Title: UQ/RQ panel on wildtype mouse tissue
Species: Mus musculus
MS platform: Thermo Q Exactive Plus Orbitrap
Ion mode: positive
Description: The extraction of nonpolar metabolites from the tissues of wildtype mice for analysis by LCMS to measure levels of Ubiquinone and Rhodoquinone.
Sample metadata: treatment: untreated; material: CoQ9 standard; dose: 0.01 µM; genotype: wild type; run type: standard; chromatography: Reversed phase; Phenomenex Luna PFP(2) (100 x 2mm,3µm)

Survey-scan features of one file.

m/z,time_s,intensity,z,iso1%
750.7,416,1.5e4,-,-
659.5,416,1.4e4,-,-
662.7,416,1.3e4,-,-
729.4,416,1.2e4,-,-
795.6,416,1.2e4,-,-
975.8,416,9.6e3,-,-
638.6,417,2.9e4,-,-
641.6,417,9.3e3,-,-
874.3,418,3.6e4,-,-
876.3,418,2.3e4,-,-
828.6,418,1.0e4,-,-
687.5,418,2.1e4,-,-
626.7,419,1.9e4,-,-
875.3,420,2.7e4,-,-
877.3,420,1.4e4,-,-
643.5,420,8.4e3,-,-
696.6,421,3.1e4,-,-
659.5,421,1.2e4,-,-
610.6,421,2.6e4,-,-
657.5,421,2.1e4,-,-
888.7,421,1.3e4,-,-
639.6,421,1.2e4,-,-
731.5,422,1.2e4,-,-
771.6,422,1.2e4,-,-
853.6,422,1.1e4,-,-
627.5,422,8.5e3,-,-
618.6,423,9.1e3,-,-
846.6,423,9.1e3,-,-
696.6,424,3.1e4,1,52
857.7,424,2.2e4,-,-
773.6,424,1.9e4,-,-
646.8,424,1.6e4,-,-
670.4,424,1.1e4,-,-
656.5,424,1.1e4,-,-
798.7,424,9.2e3,-,-
757.6,424,9.2e3,-,-
831.6,424,8.7e3,-,-
681.5,424,3.6e4,1,22
877.7,424,9.4e3,-,-
771.6,424,9.3e3,-,-
